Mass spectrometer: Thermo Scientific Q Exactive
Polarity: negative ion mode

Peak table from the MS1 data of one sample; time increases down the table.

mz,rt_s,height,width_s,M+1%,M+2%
136.863,525,1.2e5,35,-,-
131.071,525,1.1e5,135,-,-
141.092,525,8.8e4,125,-,-
147.947,525,6.2e4,21,-,-
115.921,525,4.8e4,8,-,-
163.063,525,4.7e4,16,-,-
101.040,525,3.9e4,8,-,-
229.144,525,3.9e4,11,-,-
84.009,525,3.7e4,31,-,-
146.046,527,1.9e5,11,-,-
134.866,527,1.8e5,24,-,-
146.061,527,1.3e5,15,-,-
136.017,527,4.3e4,114,-,-
105.989,528,3.4e5,162,-,-
164.041,528,8.4e4,7,-,-
175.996,528,3.7e4,31,-,-
169.123,528,3.6e4,36,-,-
138.860,528,3.6e4,20,-,-
125.899,530,1.9e5,23,-,-
135.971,530,1.5e5,34,-,-
145.051,530,8.9e4,27,-,-
186.104,530,7.3e4,23,-,-
189.070,530,4.9e4,7,-,-
180.030,530,3.7e4,62,-,-
233.057,531,8.5e4,13,-,-
149.061,531,4.9e4,14,-,-
88.998,531,4.5e4,30,-,-
216.901,531,3.7e4,36,-,-
179.056,531,3.7e4,57,-,-
80.917,531,3.6e4,118,-,-
137.035,532,1.0e5,91,-,-
376.001,532,4.7e4,13,-,-
93.046,532,4.2e4,10,-,-
149.047,532,3.7e4,24,-,-
233.064,532,3.7e4,13,-,-
310.029,534,1.2e5,24,-,-
352.039,534,6.8e4,25,-,-
235.974,534,6.2e4,31,-,-
299.006,534,5.8e4,23,-,-
327.995,534,4.9e4,24,-,-
362.054,534,4.6e4,24,-,-
156.965,534,4.5e4,20,-,-
260.083,535,7.2e4,21,-,-
89.051,535,3.5e4,11,-,-
228.932,538,1.1e5,11,-,-
180.926,538,7.3e4,16,-,-
256.996,538,6.1e4,14,-,-
246.981,540,9.2e4,18,-,-
270.943,540,6.9e4,11,-,-
164.140,541,2.5e5,6,-,-
141.071,541,1.1e5,16,-,-
207.078,541,3.7e4,11,-,-
242.078,542,1.7e5,13,16,-
190.051,542,3.9e4,21,-,-
199.056,544,1.1e5,42,-,-
411.107,544,9.4e4,13,-,-
339.200,544,7.6e4,15,-,-
161.036,544,6.8e4,60,-,-
199.134,544,6.8e4,13,-,-
110.036,544,5.3e4,14,-,-
295.167,544,4.5e4,8,-,-
248.024,544,4.3e4,15,-,-
267.233,544,4.3e4,25,-,-
421.227,544,4.0e4,15,-,-
73.029,545,4.2e5,25,-,-
130.102,545,2.2e5,17,-,-
317.148,545,2.1e5,8,-,-
241.217,545,1.4e5,182,-,-
294.094,545,1.2e5,15,-,-
299.138,545,8.9e4,8,-,-
307.048,545,8.7e4,10,-,-
155.108,545,6.8e4,37,-,-
297.244,545,6.6e4,8,-,-
219.078,545,6.2e4,15,-,-
297.153,545,5.6e4,13,-,-
114.936,545,5.2e4,8,-,-
381.116,545,5.2e4,7,-,-
87.020,545,5.0e4,16,-,-
198.075,545,4.6e4,13,-,-
436.241,545,4.6e4,7,-,-
113.061,547,1.8e5,17,-,-
323.157,547,1.6e5,11,-,-
359.150,547,1.4e5,10,-,-
90.028,547,1.2e5,45,-,-
318.055,547,1.1e5,7,-,-
122.022,547,9.7e4,20,-,-
138.988,547,9.6e4,15,-,-
89.926,547,6.0e4,15,-,-
134.024,547,5.8e4,20,-,-
116.043,547,5.5e4,35,-,-
227.075,547,5.1e4,11,-,-
357.110,548,3.1e5,14,-,-
252.083,548,2.3e5,15,-,-
272.099,548,1.9e5,17,-,-
448.196,548,1.6e5,8,-,-
276.044,548,1.4e5,18,-,-
228.064,548,1.3e5,17,-,-
317.140,548,1.2e5,10,-,-
113.055,548,1.2e5,269,-,-
213.186,548,1.1e5,152,-,-
